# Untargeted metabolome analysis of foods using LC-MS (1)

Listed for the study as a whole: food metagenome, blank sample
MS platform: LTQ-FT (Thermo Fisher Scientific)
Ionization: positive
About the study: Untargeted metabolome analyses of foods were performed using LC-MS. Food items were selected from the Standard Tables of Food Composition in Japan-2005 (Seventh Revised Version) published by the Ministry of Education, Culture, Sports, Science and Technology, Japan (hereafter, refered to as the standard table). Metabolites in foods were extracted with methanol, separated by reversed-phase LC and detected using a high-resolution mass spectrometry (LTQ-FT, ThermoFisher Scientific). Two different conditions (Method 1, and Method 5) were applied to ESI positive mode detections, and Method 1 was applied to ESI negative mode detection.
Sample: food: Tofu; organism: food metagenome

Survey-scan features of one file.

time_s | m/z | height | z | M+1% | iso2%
4329 | 743.382 | 2.4e4 | 1 | 31 | -
4331 | 790.383 | 8.5e4 | 1 | 43 | 18
4331 | 550.448 | 7.4e4 | 1 | 33 | 19
4331 | 974.034 | 2.9e4 | - | - | -
4331 | 674.480 | 2.5e4 | - | - | -
4333 | 613.853 | 3.4e4 | - | - | -
4333 | 789.227 | 2.6e4 | - | - | -
4333 | 424.978 | 2.5e4 | - | - | -
4333 | 552.469 | 2.2e4 | - | - | -
4336 | 690.579 | 3.6e4 | - | - | -
4336 | 560.267 | 2.5e4 | - | - | -
4349 | 1053.568 | 5.1e4 | 1 | 60 | -
4351 | 551.411 | 3.7e4 | - | - | -
4371 | 253.088 | 2.4e4 | - | - | -
4375 | 613.889 | 3.0e4 | - | - | -
4375 | 789.283 | 2.3e4 | - | - | -
4379 | 253.079 | 4.4e4 | - | - | -
4379 | 690.606 | 3.7e4 | - | - | -
4379 | 613.875 | 3.5e4 | - | - | -
4383 | 789.238 | 3.5e4 | - | - | -
4383 | 552.468 | 3.4e4 | - | - | -
4383 | 1122.353 | 2.5e4 | - | - | -
4385 | 650.177 | 6.3e4 | 2 | 85 | -
4385 | 964.821 | 5.9e4 | - | - | -
4385 | 613.850 | 5.8e4 | - | - | -
4385 | 690.578 | 5.7e4 | - | - | -
4385 | 776.216 | 5.2e4 | 2 | 110 | -
4385 | 562.950 | 5.0e4 | - | - | -
4385 | 962.240 | 4.9e4 | - | - | -
4385 | 750.201 | 4.7e4 | - | - | -
4385 | 1120.605 | 3.9e4 | - | - | -
4385 | 560.319 | 3.9e4 | - | - | -
4385 | 561.193 | 3.7e4 | - | - | -
4385 | 673.218 | 3.2e4 | - | - | -
4385 | 610.564 | 3.2e4 | - | - | -
4385 | 1381.108 | 3.1e4 | - | - | -
4385 | 1343.872 | 2.9e4 | - | - | -
4385 | 394.620 | 2.9e4 | - | - | -
4385 | 424.978 | 2.8e4 | - | - | -
4385 | 846.067 | 2.7e4 | - | - | -
4385 | 1009.498 | 2.6e4 | 1 | 56 | -
4385 | 839.160 | 2.5e4 | - | - | -
4385 | 481.132 | 2.5e4 | - | - | -
4385 | 966.116 | 2.4e4 | - | - | -
4385 | 1353.988 | 2.3e4 | - | - | -
4385 | 518.835 | 2.3e4 | - | - | -
4385 | 460.390 | 2.2e4 | - | - | -
4385 | 1348.911 | 2.2e4 | - | - | -
4385 | 502.246 | 2.2e4 | - | - | -
4387 | 843.093 | 6.8e4 | - | - | -
4387 | 614.738 | 5.9e4 | - | - | -
4387 | 612.644 | 4.9e4 | - | - | -
4387 | 967.415 | 4.6e4 | - | - | -
4387 | 562.070 | 4.5e4 | - | - | -
4387 | 789.224 | 4.5e4 | - | - | -
4387 | 690.567 | 4.4e4 | - | - | -
4387 | 517.715 | 4.3e4 | - | - | -
4387 | 613.841 | 4.3e4 | - | - | -
4387 | 677.019 | 4.2e4 | - | - | -
4387 | 747.085 | 4.0e4 | - | - | -
4387 | 519.210 | 3.9e4 | 1 | 39 | -
4387 | 516.971 | 3.9e4 | - | - | -
4387 | 959.673 | 3.8e4 | - | - | -
4387 | 675.747 | 3.3e4 | - | - | -
4387 | 748.640 | 3.2e4 | - | - | -
4387 | 563.832 | 3.0e4 | - | - | -
4387 | 847.063 | 2.4e4 | - | - | -
4387 | 613.689 | 2.3e4 | - | - | -
4387 | 674.480 | 2.3e4 | - | - | -
4387 | 615.790 | 2.2e4 | - | - | -
4387 | 424.969 | 2.1e4 | - | - | -
4387 | 394.615 | 2.1e4 | - | - | -
4389 | 552.458 | 2.9e4 | - | - | -
4392 | 613.864 | 4.6e4 | - | - | -
4392 | 1124.107 | 3.5e4 | - | - | -
4392 | 789.251 | 3.5e4 | - | - | -
4392 | 1127.631 | 2.7e4 | - | - | -
4392 | 424.990 | 2.5e4 | - | - | -
4392 | 394.635 | 2.2e4 | - | - | -
4394 | 766.443 | 5.4e4 | - | - | -
4396 | 690.603 | 3.5e4 | - | - | -
4396 | 613.871 | 3.2e4 | - | - | -
4410 | 700.330 | 2.3e4 | 2 | 74 | -
4432 | 949.960 | 4.2e4 | 2 | 164 | -
4434 | 743.440 | 3.1e4 | 1 | 38 | 15
4434 | 761.450 | 3.0e4 | 1 | 43 | -
4434 | 567.406 | 2.6e4 | 1 | 39 | -
4434 | 501.742 | 2.5e4 | 2 | 51 | -
4436 | 923.523 | 7.7e4 | - | - | -
4436 | 184.707 | 2.4e4 | - | - | -
4436 | 962.239 | 2.2e4 | - | - | -
4438 | 942.478 | 3.6e4 | 2 | 85 | -
4438 | 1384.760 | 2.9e4 | 2 | 167 | -
4438 | 690.584 | 2.7e4 | - | - | -
4438 | 613.858 | 2.6e4 | - | - | -
4438 | 612.643 | 2.4e4 | - | - | -
4438 | 562.950 | 2.3e4 | - | - | -
4439 | 923.555 | 4.2e4 | 1 | 33 | 44
4439 | 843.093 | 3.1e4 | - | - | -
4439 | 964.821 | 2.5e4 | - | - | -
4439 | 779.461 | 2.4e4 | 1 | 49 | -
4439 | 923.387 | 2.2e4 | 1 | 48 | 18
4439 | 967.417 | 2.2e4 | - | - | -
4441 | 945.486 | 3.6e4 | 1 | 54 | 15
4441 | 614.739 | 2.6e4 | - | - | -
4441 | 690.573 | 2.3e4 | - | - | -
4441 | 750.201 | 2.2e4 | - | - | -
4443 | 501.742 | 2.2e4 | - | - | -
4449 | 313.238 | 2.8e4 | 1 | 15 | -
4456 | 1009.503 | 8.5e4 | 1 | 53 | 13
4462 | 1111.571 | 9.7e4 | 1 | 61 | 20
4465 | 864.562 | 2.9e4 | 1 | 46 | -
4480 | 993.506 | 2.6e4 | 1 | 54 | 18
4510 | 635.416 | 2.1e4 | 1 | 36 | 8
4519 | 253.086 | 3.7e4 | - | - | -
4521 | 915.474 | 2.3e4 | 1 | 50 | -
4525 | 1339.740 | 2.9e4 | 2 | 168 | -
4525 | 585.416 | 2.8e4 | 1 | 41 | -
4527 | 725.428 | 4.2e4 | 1 | 49 | 11
4527 | 920.452 | 2.4e4 | 2 | 91 | -
4565 | 1009.500 | 2.9e4 | 1 | 63 | 22
4572 | 1023.552 | 6.2e4 | 1 | 54 | 17
4572 | 1040.580 | 3.5e4 | 1 | 62 | 21
4574 | 551.409 | 5.0e4 | 1 | 35 | 7
4585 | 652.442 | 4.4e4 | 1 | 35 | 9
4585 | 599.394 | 4.4e4 | 1 | 36 | 6
4611 | 985.536 | 1.0e5 | 1 | 51 | 15
4617 | 806.518 | 4.5e4 | 1 | 41 | 11
4637 | 795.453 | 2.3e4 | 1 | 47 | 15
4639 | 744.453 | 2.6e4 | 1 | 39 | 11
4680 | 315.253 | 3.9e4 | 1 | 19 | -
4697 | 804.502 | 2.9e4 | 1 | 43 | -
4728 | 315.253 | 3.0e4 | 1 | 14 | -
4730 | 295.227 | 3.0e4 | 1 | 17 | -
4732 | 330.264 | 3.6e4 | 1 | 16 | -
4748 | 804.502 | 4.4e4 | 1 | 46 | 9
4753 | 478.292 | 1.0e5 | 1 | 21 | 2
4764 | 343.266 | 2.2e4 | 1 | 21 | 5
4768 | 633.399 | 2.1e4 | 1 | 33 | 8
4832 | 795.452 | 4.4e4 | 1 | 43 | 10
4841 | 955.579 | 3.9e4 | 1 | 53 | 14
4856 | 672.416 | 3.9e4 | 1 | 32 | 8
4888 | 622.379 | 2.7e4 | 1 | 34 | 7
4892 | 848.564 | 6.5e4 | 1 | 47 | 13
4930 | 567.404 | 2.7e4 | 1 | 38 | 6
4930 | 761.948 | 2.3e4 | 1 | 21 | -
4983 | 376.287 | 2.4e4 | 1 | 23 | -
4992 | 341.250 | 3.1e4 | 1 | 21 | 4
5008 | 454.292 | 7.3e4 | 1 | 18 | 1
5023 | 804.502 | 3.5e4 | 1 | 39 | 7
5099 | 369.263 | 2.1e4 | 1 | 21 | -
5113 | 846.549 | 4.9e4 | 1 | 46 | 11
5135 | 907.579 | 6.9e4 | 1 | 39 | 12
5170 | 520.340 | 4.3e4 | 1 | 26 | -
5172 | 480.308 | 2.6e4 | 1 | 22 | -
5196 | 598.379 | 3.3e4 | 1 | 23 | -
5232 | 279.232 | 1.0e5 | 1 | 18 | 1
5234 | 557.456 | 5.6e4 | 1 | 33 | -
5256 | 925.516 | 2.5e4 | 1 | 52 | 18
5282 | 969.543 | 3.3e4 | 1 | 58 | 18
5308 | 279.232 | 2.6e4 | 1 | 18 | -
5341 | 892.544 | 2.7e4 | 1 | 52 | 18
5346 | 716.531 | 7.9e4 | 1 | 34 | 8
5346 | 721.486 | 5.4e4 | 1 | 37 | 9
5361 | 848.516 | 3.6e4 | 1 | 47 | 15
5377 | 968.560 | 3.9e4 | 1 | 53 | 16
5377 | 975.473 | 2.3e4 | 1 | 60 | 17
5379 | 954.543 | 1.0e5 | 1 | 48 | -
5379 | 959.499 | 6.6e4 | 1 | 50 | 13
5379 | 804.490 | 3.9e4 | 1 | 43 | 12
5399 | 760.464 | 3.5e4 | 1 | 40 | 12
5417 | 716.437 | 2.6e4 | 1 | 43 | 10
5477 | 788.507 | 3.9e4 | 1 | 43 | 10
5490 | 846.550 | 2.2e4 | - | - | -
5522 | 327.271 | 2.6e4 | 1 | 18 | -
5526 | 297.242 | 3.0e4 | 1 | 19 | -
5554 | 557.358 | 3.3e4 | 1 | 34 | 4
5572 | 679.348 | 2.2e4 | 1 | 43 | 9
5597 | 846.550 | 3.0e4 | 1 | 45 | -
5606 | 927.532 | 2.7e4 | 1 | 49 | 15
5617 | 297.242 | 2.3e4 | 1 | 22 | -
5648 | 786.492 | 5.0e4 | 1 | 36 | 4
5679 | 629.478 | 2.2e4 | 1 | 40 | -
5742 | 353.269 | 2.5e4 | 1 | 18 | -
5751 | 695.343 | 1.0e5 | 1 | 35 | 7
5780 | 996.606 | 2.7e4 | 1 | 63 | 20
5784 | 714.516 | 4.1e4 | 1 | 39 | 9
5786 | 790.523 | 9.5e4 | 1 | 39 | -
5804 | 952.580 | 3.7e4 | 1 | 57 | 19
5810 | 403.233 | 2.7e4 | 1 | 21 | -
5812 | 655.348 | 2.3e4 | 1 | 36 | 10
5821 | 908.554 | 3.7e4 | 1 | 56 | 17
5827 | 327.271 | 7.3e4 | - | - | -
5839 | 864.527 | 3.2e4 | - | - | -
5843 | 624.388 | 2.2e4 | 1 | 29 | -
5848 | 820.500 | 2.9e4 | 1 | 48 | 13
5860 | 520.270 | 8.3e4 | 1 | 28 | 4
5860 | 489.227 | 4.1e4 | 1 | 28 | -
5862 | 506.254 | 5.8e4 | 1 | 29 | -
5862 | 573.296 | 4.9e4 | 1 | 34 | 6
5866 | 776.475 | 2.1e4 | 1 | 52 | 14
5870 | 703.476 | 5.3e4 | - | - | -
5874 | 712.536 | 5.4e4 | 1 | 38 | -
5892 | 696.505 | 3.9e4 | 1 | 36 | -
5982 | 671.343 | 8.5e4 | 1 | 32 | 6
5993 | 467.327 | 5.8e4 | 1 | 26 | 4
6006 | 666.605 | 2.5e4 | 1 | 40 | 12
6010 | 871.636 | 4.3e4 | 1 | 25 | -
6014 | 700.538 | 4.7e4 | 1 | 48 | -
6016 | 875.589 | 2.4e4 | 1 | 52 | 16
6018 | 870.632 | 9.4e4 | - | - | -
6018 | 726.553 | 3.8e4 | 1 | 38 | -
6018 | 694.490 | 2.8e4 | 1 | 43 | -
6018 | 884.648 | 2.7e4 | 1 | 49 | -
6019 | 719.451 | 3.8e4 | 1 | 37 | -
6019 | 751.548 | 3.2e4 | - | - | -
6019 | 697.360 | 3.0e4 | 1 | 31 | -
6021 | 649.560 | 5.3e4 | 1 | 41 | 8
6023 | 961.847 | 2.5e4 | 1 | 65 | 21
6023 | 1045.796 | 2.4e4 | 1 | 75 | 24
6023 | 663.539 | 2.2e4 | 1 | 44 | -
6027 | 1024.733 | 4.2e4 | 1 | 59 | -
6029 | 526.432 | 2.3e4 | 1 | 30 | -
6033 | 545.385 | 3.6e4 | - | - | -
6041 | 712.501 | 2.5e4 | 1 | 43 | -
6043 | 778.496 | 2.5e4 | 1 | 43 | -
6058 | 751.464 | 2.1e4 | 1 | 54 | 16
6061 | 882.633 | 3.6e4 | 1 | 58 | 17
6063 | 873.572 | 3.2e4 | 1 | 69 | 15
6063 | 692.474 | 2.5e4 | 1 | 33 | -
6065 | 627.463 | 2.2e4 | 1 | 37 | -
6069 | 866.602 | 3.1e4 | 1 | 61 | -
6071 | 592.549 | 3.4e4 | 1 | 33 | -
6073 | 281.267 | 2.7e4 | - | - | -
6079 | 682.526 | 4.7e4 | 1 | 42 | -
6079 | 696.542 | 3.6e4 | 1 | 35 | 8
6081 | 629.479 | 3.8e4 | 1 | 44 | -
6085 | 701.461 | 6.2e4 | 1 | 46 | 8
6085 | 749.533 | 2.2e4 | 1 | 57 | -
6097 | 764.517 | 2.2e4 | 1 | 36 | -
6101 | 710.485 | 3.5e4 | 1 | 40 | 9
6101 | 679.479 | 2.3e4 | - | - | -
6101 | 336.326 | 2.1e4 | 1 | 25 | -
6114 | 443.327 | 6.1e4 | 1 | 23 | -
6120 | 300.290 | 4.0e4 | 1 | 14 | -
6122 | 799.523 | 3.9e4 | 1 | 49 | 14
6126 | 639.557 | 4.4e4 | 1 | 35 | -
6127 | 645.474 | 4.0e4 | 1 | 43 | -
6127 | 685.467 | 3.5e4 | - | - | -
6129 | 709.509 | 2.2e4 | - | - | -
6131 | 708.506 | 7.3e4 | 1 | 37 | -
6133 | 878.586 | 3.4e4 | 1 | 50 | -
6133 | 699.446 | 3.1e4 | 1 | 47 | -
6136 | 702.553 | 3.7e4 | 1 | 44 | 9
6136 | 722.470 | 2.2e4 | 1 | 23 | -
6138 | 678.495 | 7.8e4 | 1 | 40 | -
6138 | 683.451 | 3.4e4 | 1 | 40 | -
6140 | 937.865 | 1.0e5 | 1 | 73 | 17
6140 | 1250.154 | 3.0e4 | 1 | 104 | 43
6140 | 887.810 | 2.7e4 | 1 | 67 | -
6142 | 653.573 | 5.1e4 | 1 | 32 | 8
6146 | 692.510 | 6.2e4 | 1 | 39 | -
6154 | 651.575 | 8.6e4 | 1 | 31 | -
6154 | 963.863 | 6.9e4 | 1 | 75 | 21
6158 | 629.479 | 2.7e4 | 1 | 37 | -
6161 | 688.485 | 2.2e4 | - | - | -
6163 | 610.185 | 2.9e4 | - | - | -
6163 | 710.558 | 2.5e4 | 1 | 39 | -
6167 | 687.481 | 5.3e4 | - | - | -
6167 | 529.390 | 2.9e4 | 1 | 39 | -
6173 | 583.400 | 2.7e4 | 1 | 38 | -
6177 | 690.495 | 5.7e4 | 1 | 38 | -
6177 | 676.480 | 2.6e4 | 1 | 39 | -
6191 | 574.433 | 2.6e4 | 1 | 34 | -
6197 | 1049.828 | 4.4e4 | 1 | 77 | 33
6201 | 866.638 | 5.4e4 | 1 | 59 | 15
6201 | 645.474 | 2.6e4 | 1 | 41 | -
6203 | 852.623 | 4.4e4 | 1 | 47 | 11
6205 | 880.618 | 3.3e4 | 1 | 53 | -
6206 | 701.441 | 2.5e4 | 1 | 41 | -
6210 | 694.502 | 2.6e4 | 1 | 37 | -
6212 | 545.385 | 4.0e4 | 1 | 33 | 6
6218 | 600.419 | 3.8e4 | 1 | 35 | -
6221 | 708.506 | 4.5e4 | 1 | 43 | -
6223 | 516.390 | 4.2e4 | 1 | 27 | -
6223 | 696.543 | 3.5e4 | - | - | -
6227 | 864.623 | 4.9e4 | 1 | 54 | -
6232 | 862.607 | 4.3e4 | 1 | 46 | -
6239 | 848.591 | 2.5e4 | - | - | -
6245 | 661.469 | 2.3e4 | - | - | -
6249 | 683.450 | 9.0e4 | 1 | 36 | 5
6249 | 706.527 | 5.4e4 | 1 | 43 | -
6257 | 688.537 | 3.1e4 | 1 | 41 | -
6259 | 441.373 | 4.2e4 | 1 | 25 | -
6259 | 674.522 | 2.4e4 | 1 | 36 | -
6261 | 459.384 | 3.9e4 | 1 | 32 | -
6265 | 846.576 | 2.4e4 | 1 | 50 | -
6267 | 860.591 | 3.4e4 | 1 | 54 | -
6275 | 256.264 | 2.2e4 | 1 | 14 | -
6292 | 684.542 | 3.8e4 | 1 | 43 | 9
6292 | 698.558 | 2.6e4 | 1 | 51 | -
6296 | 628.196 | 4.8e4 | 1 | 36 | 26
6296 | 642.212 | 2.8e4 | 1 | 37 | 21
6296 | 1012.309 | 2.6e4 | 1 | 102 | 87
6296 | 689.498 | 2.2e4 | 1 | 33 | -
6296 | 998.292 | 2.2e4 | 1 | 88 | 83
6298 | 864.622 | 7.4e4 | 1 | 46 | 14
6298 | 850.606 | 5.4e4 | 1 | 50 | 12
6298 | 855.562 | 3.7e4 | 1 | 55 | -
6298 | 526.411 | 2.4e4 | 1 | 29 | -
6307 | 535.837 | 6.9e4 | 1 | 7 | -
6309 | 224.011 | 2.4e4 | - | - | -
6309 | 227.983 | 2.3e4 | - | - | -
6310 | 303.883 | 3.3e4 | - | - | -
6312 | 182.985 | 2.2e4 | - | - | -
6314 | 494.811 | 4.1e4 | 1 | 6 | -
6333 | 453.784 | 3.0e4 | 1 | 4 | -
